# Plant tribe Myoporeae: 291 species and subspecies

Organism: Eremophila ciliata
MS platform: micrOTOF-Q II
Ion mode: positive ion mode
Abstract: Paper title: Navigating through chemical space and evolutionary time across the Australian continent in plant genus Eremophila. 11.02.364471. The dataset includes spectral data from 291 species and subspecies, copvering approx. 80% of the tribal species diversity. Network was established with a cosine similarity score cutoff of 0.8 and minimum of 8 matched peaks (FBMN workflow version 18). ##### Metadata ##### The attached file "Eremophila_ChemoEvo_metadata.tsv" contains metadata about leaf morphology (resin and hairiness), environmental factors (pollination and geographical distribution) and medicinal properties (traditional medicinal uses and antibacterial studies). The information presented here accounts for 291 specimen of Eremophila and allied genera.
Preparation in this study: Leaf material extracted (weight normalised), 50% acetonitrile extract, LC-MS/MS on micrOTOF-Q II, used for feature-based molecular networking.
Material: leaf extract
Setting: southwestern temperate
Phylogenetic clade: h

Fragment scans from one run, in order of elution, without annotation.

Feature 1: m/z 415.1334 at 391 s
77.0369:12 81.0302:3 93.0697:6 99.0443:7 105.0338:100 106.0358:9 121.0645:9 127.0479:6 131.0490:64 132.0522:7 149.0610:17 167.1016:2 253.0866:10 293.1036:5

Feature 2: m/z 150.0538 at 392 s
53.0370:4 65.0381:6 77.0382:100 78.0416:10 79.0533:7 91.0542:86 92.0554:9 92.0914:4 93.0694:15 95.0497:8 103.0540:31 105.0451:9 121.0678:5 131.0476:8

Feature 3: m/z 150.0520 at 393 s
65.0366:9 77.0385:100 78.0455:9 79.0519:6 81.0336:5 91.0541:87 92.0578:6 93.0692:22 95.0506:6 103.0557:13 104.0577:4 105.0440:12 121.0655:3 131.0450:3

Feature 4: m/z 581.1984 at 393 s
93.0682:3 105.0300:5 127.0423:4 131.0491:100 132.0551:7 133.0638:3 149.0614:32 150.0593:3 173.0409:8 191.0642:3 253.0859:22 254.0937:3 293.0988:13 311.1117:6

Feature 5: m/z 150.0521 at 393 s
53.0397:4 65.0353:4 77.0383:100 78.0428:18 79.0545:8 81.0321:3 81.0485:3 91.0547:65 92.0584:8 93.0708:15 95.0488:8 103.0516:28 105.0428:13 121.0663:5

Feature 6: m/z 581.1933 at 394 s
105.0316:8 121.0666:6 127.0376:8 131.0497:100 132.0537:10 149.0591:31 150.0625:7 173.0540:7 191.0532:6 253.0851:25 254.0874:5 271.0894:5 293.1048:9 311.1093:5

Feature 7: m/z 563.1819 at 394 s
105.0338:26 127.0346:10 131.0483:100 149.0609:25 150.0622:6 173.0425:5 217.0758:5 252.1550:8 293.1045:10 441.1478:5

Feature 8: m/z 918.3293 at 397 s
121.0628:4 131.0487:4 149.0577:16 253.0843:26 254.0856:6 271.0959:100 272.0969:17 415.1343:11 433.1474:49 434.1520:13 435.1459:3 468.1868:66 469.1853:15 470.1942:4

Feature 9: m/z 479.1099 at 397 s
81.0345:3 85.0265:13 91.0388:3 97.0269:5 109.0273:3 127.0390:5 145.0500:4 149.0664:2 159.0751:2 317.0642:100 318.0679:20 319.0684:4

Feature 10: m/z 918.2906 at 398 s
131.0523:3 149.0588:16 253.0858:31 254.0875:3 271.0957:100 272.1001:19 273.0975:3 415.1402:9 416.1340:3 433.1454:56 434.1512:13 435.1528:3 468.1846:54 469.1895:16

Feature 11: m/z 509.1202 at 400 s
69.0339:4 85.0276:14 127.0419:6 145.0460:5 153.0505:3 163.0386:5 164.0440:4 177.0545:14 303.0450:3 339.0262:3 347.0760:100 348.0753:25 349.0741:3

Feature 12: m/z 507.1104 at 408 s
105.0290:5 121.1098:4 163.0399:20 177.0546:5 181.0537:4 183.0381:4 221.1488:4 267.0896:3 293.1411:4 328.1485:3 331.0794:100 332.0835:12 347.0564:10 469.1830:3

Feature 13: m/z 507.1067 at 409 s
135.1089:3 147.0404:3 149.1173:3 163.0370:19 163.0916:5 167.0732:5 177.0681:4 250.1196:4 279.1555:5 325.0783:4 331.0813:100 331.1686:8 332.0887:15 333.0936:5

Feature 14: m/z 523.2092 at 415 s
93.0705:18 107.0847:24 121.0664:9 121.1004:100 122.1007:11 149.0575:35 149.0984:67 163.0380:19 167.1045:29 177.0530:73 195.0582:16 293.1388:14 311.1446:23 343.1525:16

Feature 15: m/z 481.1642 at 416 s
85.0280:7 97.0276:15 105.0337:100 109.0282:8 123.0429:21 127.0389:24 145.0551:8 177.0558:11 179.0685:29 180.0750:7 197.0806:43 249.0741:65 267.0857:56 268.0905:9

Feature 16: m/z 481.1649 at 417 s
97.0285:9 105.0333:100 106.0386:8 109.0278:14 123.0440:22 127.0391:19 145.0500:13 177.0552:8 179.0702:35 197.0804:43 215.0896:15 249.0756:61 267.0857:55 268.0884:11

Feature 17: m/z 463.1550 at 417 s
85.0307:9 97.0273:14 105.0341:100 109.0266:9 123.0453:13 127.0369:13 133.0649:9 147.0433:24 151.0742:10 179.0675:20 197.0813:78 249.0743:42 267.0880:24 301.0740:32

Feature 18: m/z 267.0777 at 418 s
69.0325:14 77.0384:8 79.0543:9 81.0323:16 85.0275:8 97.0283:5 105.0341:100 123.0505:7 147.0475:6 163.1062:5

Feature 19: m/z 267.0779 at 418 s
69.0335:13 77.0383:21 79.0545:11 81.0317:30 83.0846:6 85.0287:12 99.0439:8 105.0339:100 106.0349:16 109.0283:5 119.0971:5 123.0433:10 179.0784:6 205.1252:5

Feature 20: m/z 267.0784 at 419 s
69.0311:5 73.0255:3 77.0385:19 79.0550:10 81.0345:19 85.0296:11 99.0767:3 105.0328:100 106.0371:12 109.0307:4 123.0426:12 145.1002:4 189.1220:4

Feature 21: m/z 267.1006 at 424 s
69.0367:5 70.0395:4 77.0378:15 79.0549:9 81.0353:14 85.0279:16 95.0856:6 103.0648:6 105.0335:100 106.0366:11 109.0653:4 123.0398:10 131.0862:4 171.1210:4

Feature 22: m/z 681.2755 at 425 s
97.0307:20 163.0383:41 167.0334:25 168.0326:8 175.0753:6 185.1188:5 207.1380:21 214.0620:5 231.0667:9 277.0703:100 278.0806:13 295.0776:38 296.0876:10 297.1270:6

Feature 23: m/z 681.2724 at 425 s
97.0274:24 163.0388:54 164.0434:6 167.0392:22 168.0384:4 175.0809:4 207.1383:31 225.1480:9 231.0629:11 259.0618:4 277.0699:100 278.0726:23 295.0791:31 296.0847:8

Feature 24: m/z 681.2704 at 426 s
97.0284:35 149.0978:6 163.0385:60 167.0346:28 189.1308:4 207.1371:33 208.1408:3 225.1447:8 231.0618:7 259.0652:3 277.0706:100 278.0700:20 295.0855:30 296.0822:9

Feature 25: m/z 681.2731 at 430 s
97.0295:18 149.0950:3 163.0382:39 164.0383:4 167.0366:22 175.0759:3 207.1391:27 225.1464:3 231.0610:8 259.0610:6 277.0705:100 278.0739:9 295.0806:21 296.0851:4

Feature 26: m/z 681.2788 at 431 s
97.0295:20 163.0398:28 164.0613:5 167.0340:26 189.1324:3 207.1364:31 208.1398:4 225.1498:6 231.0627:9 259.0599:8 277.0694:100 278.0853:15 295.0797:21 296.0871:7

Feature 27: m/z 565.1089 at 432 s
69.0409:6 85.0274:14 105.0149:8 109.0278:18 127.0437:10 128.0404:7 159.0289:10 163.0390:9 177.0363:6 231.0473:8 291.2502:6 317.0634:100 318.0743:15 411.0823:8

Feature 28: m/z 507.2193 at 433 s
121.1021:6 147.0425:4 147.0925:3 163.0401:15 177.0600:5 311.1816:3 316.0756:4 325.0996:4 331.0826:100 331.2036:4 331.2438:3 332.0842:23 332.1750:3 333.0916:7

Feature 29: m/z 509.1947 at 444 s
163.0401:100 164.0404:10 167.0648:4 167.1062:4 177.0571:5 181.0783:4 181.1182:4 185.1155:11 236.1252:4 307.0845:4 325.0860:14 331.0780:6 332.0985:4 419.1812:4

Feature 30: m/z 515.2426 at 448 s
99.0440:10 145.0346:8 163.0378:100 164.0437:11 177.0515:6 181.0440:6 268.0934:5 307.0919:5 325.0916:16

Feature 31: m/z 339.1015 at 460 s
85.0342:5 97.0316:6 117.0309:5 145.0311:19 157.1274:5 177.0542:100 178.0578:10

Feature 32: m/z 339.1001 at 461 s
69.0328:5 127.0371:4 145.0287:50 145.0721:6 177.0536:100 178.0539:19 195.0642:5 211.1256:4

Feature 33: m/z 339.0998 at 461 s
69.0333:6 81.0347:4 85.0265:4 97.0326:7 109.0277:5 117.0301:4 124.1150:4 138.0749:4 145.0271:45 146.0321:4 177.0566:100 178.0572:17 178.1086:4 195.0631:5

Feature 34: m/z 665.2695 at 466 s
97.0285:37 141.0799:7 147.0429:47 167.0359:32 207.1332:15 208.1418:8 215.0690:19 261.0745:100 261.1540:6 262.0783:27 263.0813:6 275.1557:6 279.0822:29 534.8336:6

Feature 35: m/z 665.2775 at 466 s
97.0278:37 147.0462:30 148.0427:7 167.0346:33 189.1330:5 207.1369:29 215.0656:9 243.0683:7 243.1087:4 261.0763:100 262.0781:19 279.0840:23 280.0873:9 441.1828:4

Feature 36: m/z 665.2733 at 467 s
97.0279:30 147.0441:41 148.0437:6 159.0861:4 165.1319:3 167.0351:34 207.1373:30 208.1421:6 215.0701:9 243.0606:8 261.0770:100 262.0783:17 279.0867:34 280.0866:3

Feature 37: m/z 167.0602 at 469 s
65.0379:8 67.0593:4 77.0389:100 78.0449:9 79.0552:11 81.0329:14 91.0549:91 92.0551:11 93.0709:57 95.0501:15 96.0737:4 103.0567:11 107.0434:5 121.0631:18

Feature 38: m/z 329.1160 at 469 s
69.0378:8 77.0376:8 79.0518:6 85.0258:16 91.0543:9 93.0692:52 95.0845:8 97.0265:6 121.0630:90 123.0780:5 149.0597:53 150.0628:10 167.0708:100 168.0731:6

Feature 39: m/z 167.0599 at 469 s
65.0375:8 77.0385:88 78.0430:19 79.0516:7 81.0341:11 91.0548:100 92.0585:6 93.0702:58 94.0739:6 95.0481:11 103.0530:9 105.0442:9 121.0650:17 131.0490:7

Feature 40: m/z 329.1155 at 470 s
69.0333:8 81.0334:7 85.0280:19 91.0558:7 93.0691:49 105.0667:5 121.0657:96 122.0688:7 123.0801:4 127.0365:4 149.0598:60 150.0634:7 167.0701:100 168.0762:8

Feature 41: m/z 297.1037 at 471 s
77.0386:4 91.0518:7 93.0741:5 102.0450:5 103.0541:27 121.0632:23 131.0491:100 132.0516:7 149.0612:13

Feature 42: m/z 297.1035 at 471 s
77.0375:7 103.0535:30 104.0579:4 121.0641:21 131.0508:100 132.0526:12 149.0566:14 153.0680:4 167.0646:5 178.9691:4 195.0655:4 247.0631:4

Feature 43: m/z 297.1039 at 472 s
77.0378:3 78.0567:2 88.9528:3 91.0561:6 93.0697:6 103.0546:17 105.0456:4 121.0660:17 131.0488:100 132.0510:12 149.0608:11 159.0896:3 168.0863:3

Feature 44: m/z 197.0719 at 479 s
65.0400:7 67.0540:6 77.0364:12 79.0536:16 81.0687:100 91.0527:7 95.0859:8 103.0549:8 105.0713:26 115.0519:9 121.0646:6 133.0630:22 135.1306:6 151.0740:6

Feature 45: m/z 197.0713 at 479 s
67.0521:9 71.0148:9 77.0368:14 79.0531:36 81.0706:100 82.0719:12 91.0552:11 95.0849:16 105.0681:65 109.0669:13 123.0760:7 133.0651:42 151.0719:14 161.0572:7

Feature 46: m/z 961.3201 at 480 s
179.0698:40 197.0812:100 198.0813:11 301.1076:47 302.1108:10 319.1172:61 320.1225:7 321.1081:3 323.1074:5 341.1223:19 342.1542:4 445.1472:9 463.1586:7 464.1592:4

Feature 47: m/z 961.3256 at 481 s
151.0748:4 179.0701:32 197.0799:100 198.0842:18 301.1081:59 302.1139:9 319.1170:45 320.1247:10 323.1126:8 341.1192:16 342.1259:4 445.1487:5 463.1586:5 641.2047:6

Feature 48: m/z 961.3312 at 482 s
179.0696:39 197.0812:100 198.0829:7 283.0889:4 301.1067:55 301.2006:6 302.1052:9 319.1154:80 320.1176:8 323.1104:14 341.1241:15 342.1169:5 445.1462:11 463.1645:9

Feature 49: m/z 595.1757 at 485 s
105.0351:3 131.0483:14 149.0614:3 163.0383:100 164.0433:10 181.0509:6 253.0845:6 307.0779:5 325.0940:14

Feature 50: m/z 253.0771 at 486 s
67.0536:8 79.0510:11 95.0838:22 107.0860:19 109.1003:20 119.0793:7 121.1023:21 131.0482:100 135.1170:9 149.1319:8 151.1082:8 159.1106:10 163.1707:10 175.1476:7

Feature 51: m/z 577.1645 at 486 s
105.0314:6 131.0489:9 135.0443:5 163.0384:100 164.0413:15 175.1093:16 229.1153:4 233.1310:5 325.0981:9 326.0969:6 331.0820:5 519.1418:5

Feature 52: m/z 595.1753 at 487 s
105.0320:3 131.0492:12 149.0589:3 163.0387:100 164.0442:10 181.0479:7 253.0834:5 307.0818:8 325.0902:15

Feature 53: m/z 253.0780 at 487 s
81.0699:7 85.0656:16 93.0692:12 95.0826:19 105.0673:9 107.0863:24 121.0996:14 123.1151:9 131.0492:100 132.0510:17 135.1190:12 149.1407:11 157.1065:8 161.0961:9

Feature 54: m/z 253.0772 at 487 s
79.0538:6 85.0662:7 93.0734:12 95.0820:12 105.0792:10 107.0845:10 109.1002:14 121.1013:9 131.0478:100 132.0509:7 135.1184:5 147.1168:6 149.1316:7 163.1133:10

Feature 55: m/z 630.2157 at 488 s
105.0321:3 131.0488:9 145.0342:2 149.0580:4 163.0385:100 164.0396:17 181.0494:10 253.0864:11 254.0905:4 307.0773:4 325.0901:28 326.0915:4 326.1454:2

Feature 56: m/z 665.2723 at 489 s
97.0277:20 133.0995:16 163.0383:52 167.0342:24 189.1308:7 191.1424:27 209.1568:21 231.0926:10 241.1865:7 261.0820:7 277.0717:100 278.0700:22 295.0834:36 296.0865:9

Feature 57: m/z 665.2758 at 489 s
97.0272:33 137.0901:14 163.0409:49 167.0326:36 191.1481:18 209.1557:18 231.0670:15 259.0580:9 277.0687:100 278.0734:14 287.1581:6 295.0809:25 296.0852:7 325.0896:6

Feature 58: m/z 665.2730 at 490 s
97.0271:24 133.1028:11 163.0394:50 164.0397:11 167.0323:29 177.0543:6 191.1389:29 209.1513:31 231.0622:27 277.0691:100 278.0707:20 279.0737:6 295.0789:26 296.0824:8

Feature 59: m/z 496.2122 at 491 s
105.0706:17 106.0751:3 123.0771:23 124.0816:3 133.0631:26 134.0674:4 147.0461:3 149.0636:7 151.0756:100 152.0776:10 169.0859:5 179.0748:5 197.0827:6 313.1328:3

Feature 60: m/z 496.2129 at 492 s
95.0856:3 105.0704:16 123.0804:21 124.0839:3 131.0479:5 133.0642:30 134.0683:3 147.0471:2 149.0586:8 151.0761:100 152.0776:11 169.0855:4 313.1221:2

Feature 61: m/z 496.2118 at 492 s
95.0849:3 105.0692:12 123.0799:18 131.0463:6 133.0650:29 134.0719:2 149.0619:2 151.0753:100 152.0799:7 169.0865:5

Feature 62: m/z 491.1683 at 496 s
77.0355:3 85.0296:11 93.0688:11 97.0275:4 107.0485:2 121.0663:15 127.0375:10 131.0519:2 145.0495:5 147.0449:5 149.0591:100 150.0643:7 167.0708:57 168.0750:5

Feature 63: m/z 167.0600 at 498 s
68.0623:4 77.0377:100 78.0444:11 79.0550:8 81.0329:16 91.0539:94 92.0591:7 93.0707:54 95.0500:16 96.0514:4 103.0588:4 105.0471:9 121.0641:13 131.0471:4

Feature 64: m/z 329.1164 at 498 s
69.0337:4 77.0377:6 81.0346:5 85.0303:9 93.0696:44 94.0731:5 95.0852:5 121.0649:95 122.0695:8 139.0732:6 149.0588:52 150.0638:6 167.0693:100 168.0736:13

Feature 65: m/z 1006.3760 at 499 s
149.0590:4 167.0711:58 168.0731:4 297.1144:6 329.1230:100 330.1246:14 495.1833:6 496.2112:3 512.2076:12 513.2131:3

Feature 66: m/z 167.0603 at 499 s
65.0393:6 77.0385:100 78.0426:11 79.0534:10 81.0332:12 91.0546:90 92.0577:9 93.0697:60 94.0742:5 95.0125:4 95.0498:9 103.0529:7 105.0452:15 121.0635:14

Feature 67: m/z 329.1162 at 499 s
69.0330:7 77.0401:5 81.0362:4 85.0281:11 91.0532:7 93.0696:42 95.0831:6 97.0648:3 121.0645:100 122.0685:10 149.0596:64 150.0638:6 167.0695:99 168.0741:8

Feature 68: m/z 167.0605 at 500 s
67.0533:5 77.0382:95 78.0436:9 79.0535:11 81.0321:13 91.0539:100 92.0588:8 93.0699:62 94.0732:5 95.0126:5 95.0485:15 103.0539:6 105.0450:12 121.0654:14

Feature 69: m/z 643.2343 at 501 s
121.0646:6 131.0488:2 149.0593:100 150.0630:11 167.0710:70 168.0741:8 311.1147:6

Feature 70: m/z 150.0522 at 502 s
65.0390:6 77.0383:100 78.0441:11 79.0528:6 81.0334:9 91.0549:75 92.0594:7 93.0706:18 95.0480:12 103.0541:9 105.0456:8 121.0649:21 131.0493:21 134.0362:15

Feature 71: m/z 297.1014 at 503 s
103.0547:21 121.0644:19 131.0496:100 132.0526:7 149.0601:22

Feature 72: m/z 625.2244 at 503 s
93.0695:6 121.0648:14 123.0828:7 131.0484:11 139.0773:6 149.0586:100 150.0639:10 151.0770:5 167.0703:70 177.0563:8 195.0671:5 293.1012:24 311.1134:14 625.2259:7

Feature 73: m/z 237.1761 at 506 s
71.0480:33 81.0676:29 93.0690:36 95.0854:48 105.0698:31 107.0868:20 109.1009:26 119.0840:32 121.0993:26 133.1014:27 151.1114:45 161.1331:32 167.1401:20 179.1418:100

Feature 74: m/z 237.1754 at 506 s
69.0684:20 71.0478:25 81.0687:25 91.0546:17 93.0700:36 95.0856:44 99.0439:24 107.0867:24 109.1020:23 119.0845:30 121.1005:32 151.1119:34 161.1330:32 179.1426:100

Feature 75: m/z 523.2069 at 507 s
121.0640:6 149.0583:12 149.1196:4 163.0424:4 167.0711:6 176.9633:4 177.0548:100 178.0622:10 185.1219:8 195.0641:4 237.1791:7 303.9051:5 321.0905:6 339.1047:13

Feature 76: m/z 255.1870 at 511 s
85.0658:65 95.0869:19 105.0710:27 119.0861:53 121.0994:15 133.1007:13 135.1174:16 145.1010:18 149.1326:16 159.1187:100 161.1312:89 175.1465:14 177.1648:14 201.1617:15

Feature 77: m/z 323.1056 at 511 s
83.0506:4 84.0593:2 89.0389:2 117.0313:2 145.0280:32 146.0281:6 149.0662:4 163.0408:6 177.0544:100 178.0575:13 191.0926:2 249.1518:3

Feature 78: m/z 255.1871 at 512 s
85.0638:64 93.0709:18 95.0860:29 105.0693:29 107.0835:17 119.0859:41 135.1185:17 149.1307:17 159.1171:84 160.1213:17 161.1339:100 162.1383:13 177.1660:26 201.1617:22

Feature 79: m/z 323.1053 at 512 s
111.0451:2 117.0329:3 145.0274:31 146.0328:5 163.0362:4 177.0550:100 178.0586:12

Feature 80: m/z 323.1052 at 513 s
83.0478:3 111.0437:2 117.0315:3 137.0600:2 145.0287:30 146.0330:3 149.0571:3 177.0538:100 178.0573:13

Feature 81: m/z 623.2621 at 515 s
97.0277:100 113.0575:5 135.1190:5 147.0647:4 161.1391:4 163.1074:5 165.1231:4 190.1296:5 207.1387:63 208.1443:16 219.0640:20 237.0748:30

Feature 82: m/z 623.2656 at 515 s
97.0277:100 98.0328:5 113.0577:9 123.0751:6 149.0923:6 161.1306:5 189.1257:5 207.1373:65 208.1400:11 219.0648:15 225.1581:6 237.0734:30 238.0747:8 381.1177:5

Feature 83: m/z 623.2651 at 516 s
97.0278:100 98.0302:8 149.0946:9 163.0399:7 163.1144:6 177.0568:7 189.1253:5 190.1274:5 207.1366:83 208.1422:18 219.0650:9 225.1454:8 237.0760:26 238.0770:7

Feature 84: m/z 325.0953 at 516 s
69.0452:4 85.0290:20 97.0261:4 111.0461:6 116.0817:3 117.0410:4 127.0342:5 145.0277:40 146.0338:11 147.0516:4 163.0393:23 177.0556:100 178.0587:36 192.0996:4

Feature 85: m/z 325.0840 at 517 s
69.0340:8 83.0478:8 85.0276:20 117.0339:7 118.0312:4 127.0381:6 145.0308:23 146.0350:4 149.0601:5 163.0381:47 177.0547:100 178.0558:20 178.1097:8 179.0627:8

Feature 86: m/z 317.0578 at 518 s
81.0642:4 94.1249:6 155.1204:5 301.0319:6 302.0418:100 303.0435:16 304.0357:7

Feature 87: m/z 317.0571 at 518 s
301.0295:5 302.0412:100 303.0462:16

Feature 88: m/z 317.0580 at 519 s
69.0717:2 104.0750:2 193.0621:3 273.0222:4 274.0525:3 301.0349:4 302.0406:100 303.0459:17 304.0542:3

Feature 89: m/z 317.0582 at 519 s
81.0782:3 114.0641:4 219.1859:3 274.0484:10 301.0368:8 302.0414:100 302.2180:3 303.0493:29 304.0687:3

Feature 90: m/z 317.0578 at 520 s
46.0720:4 137.0247:3 187.0491:3 229.0622:3 257.0425:3 274.0469:3 301.0487:5 302.0432:100 302.1778:2 303.0396:24 304.0476:3

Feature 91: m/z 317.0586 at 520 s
106.0680:4 274.0566:4 301.0281:4 302.0401:100 303.0445:16 304.0471:5
